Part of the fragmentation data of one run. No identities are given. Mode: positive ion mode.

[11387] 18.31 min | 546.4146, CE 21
63.059:34 95.917:34 103.856:41 156.139:100 168.178:37 170.219:34 319.990:37 322.385:35 378.308:36

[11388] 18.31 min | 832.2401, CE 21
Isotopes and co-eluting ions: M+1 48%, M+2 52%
107.940:6 149.045:8 170.191:6 221.085:17 239.095:8 281.051:9 285.010:6 299.062:21 355.070:47 371.784:5 415.039:7 572.651:6 742.923:6 793.600:7 799.408:7 832.238:100

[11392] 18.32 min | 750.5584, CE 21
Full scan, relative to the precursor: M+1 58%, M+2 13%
88.112:100 750.558:54

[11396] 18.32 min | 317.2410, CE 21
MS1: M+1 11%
57.066:9 58.080:9 102.128:100 216.032:9 252.199:9

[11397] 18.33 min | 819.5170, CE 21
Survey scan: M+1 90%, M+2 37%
131.889:73 156.139:100 192.891:71 195.820:71 286.815:70 394.761:77 398.364:78 402.874:77 455.342:77

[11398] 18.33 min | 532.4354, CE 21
57.043:21 142.122:100 310.109:23 320.959:25

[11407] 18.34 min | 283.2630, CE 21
51.021:6 65.024:5 89.060:9 133.086:9 231.752:6 246.781:6 283.263:100

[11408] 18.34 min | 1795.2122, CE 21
150.737:78 159.523:83 187.949:81 433.005:95 1758.666:100

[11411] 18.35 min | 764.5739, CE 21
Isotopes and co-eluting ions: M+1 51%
102.128:100 764.574:38

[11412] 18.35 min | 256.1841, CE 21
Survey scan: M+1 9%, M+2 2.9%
125.107:1 194.009:5 256.184:100

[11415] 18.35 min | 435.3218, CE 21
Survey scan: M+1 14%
53.994:29 140.871:28 178.025:29 197.034:32 203.828:35 225.962:34 329.127:30 384.309:35 415.385:36 435.325:100

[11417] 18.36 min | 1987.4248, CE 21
178.863:83 227.953:69 361.418:88 372.831:80 534.235:79 1523.337:100 1961.166:93

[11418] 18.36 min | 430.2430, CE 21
60.081:31 64.977:10 67.901:9 68.916:8 83.893:9 114.918:8 119.038:8 158.964:99 199.187:7 233.941:9 360.029:11 430.242:100

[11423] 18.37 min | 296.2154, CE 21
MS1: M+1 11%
125.107:20 207.186:47 296.215:100

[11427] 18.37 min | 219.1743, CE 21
143.038:2 169.958:2 219.174:100

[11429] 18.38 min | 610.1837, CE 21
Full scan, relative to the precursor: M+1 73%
74.096:11 221.084:13 299.061:14 312.322:11 355.070:84 479.129:9 537.537:16 610.184:100

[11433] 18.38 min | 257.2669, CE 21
62.952:1 195.013:2 196.005:2 233.938:1 257.267:100

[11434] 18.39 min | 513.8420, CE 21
196.999:83 313.727:84 338.322:83 471.795:100

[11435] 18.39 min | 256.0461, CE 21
125.107:12 194.009:58 256.046:100

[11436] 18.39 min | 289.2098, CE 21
54.897:11 87.014:10 88.112:100 99.073:10 158.872:9 251.154:10 251.215:11

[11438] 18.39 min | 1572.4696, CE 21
209.660:90 270.781:91 338.695:93 446.241:100 477.076:86

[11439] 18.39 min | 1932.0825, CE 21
362.606:93 417.231:87 735.884:91 1340.397:93 1583.324:100

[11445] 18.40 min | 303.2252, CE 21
61.797:7 70.252:6 88.112:16 95.832:6 102.128:100 104.514:6 113.829:6 156.769:6

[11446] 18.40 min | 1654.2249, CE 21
151.035:88 159.584:73 162.917:71 283.403:94 288.932:75 323.944:86 524.930:82 738.794:85 945.456:100 1398.049:90 1486.359:84

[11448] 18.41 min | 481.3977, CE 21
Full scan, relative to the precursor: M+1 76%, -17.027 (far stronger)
200.965:21 318.791:26 363.790:100 381.799:20 399.809:22 422.841:49

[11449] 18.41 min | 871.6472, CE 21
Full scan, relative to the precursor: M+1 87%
188.123:31 209.201:100 210.205:75 318.042:29 359.761:30 362.255:35 363.351:42 681.274:30

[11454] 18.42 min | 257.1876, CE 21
99.133:1 137.916:1 170.073:1 195.013:3 196.005:1 240.194:1 250.257:1 257.188:100

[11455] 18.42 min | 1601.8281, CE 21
172.094:75 185.839:76 231.403:91 271.369:78 565.842:85 581.850:100 618.266:91 1470.684:84

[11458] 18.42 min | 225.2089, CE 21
88.112:23 100.112:84 102.128:100 143.118:12

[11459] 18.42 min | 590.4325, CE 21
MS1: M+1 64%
67.907:14 70.007:17 99.894:16 102.128:100 175.055:14 196.777:17 260.174:13 330.843:16

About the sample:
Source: Homo sapiens; human cytomegalovirus
Acquired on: Thermo Orbitrap Exploris 240
Treatment: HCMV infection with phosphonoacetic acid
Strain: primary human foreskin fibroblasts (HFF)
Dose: 100 ug/mL
Time: 72 hours post infection
Material: cultured primary fibroblast cells
Method: positive mode, reversed phase C18
Study: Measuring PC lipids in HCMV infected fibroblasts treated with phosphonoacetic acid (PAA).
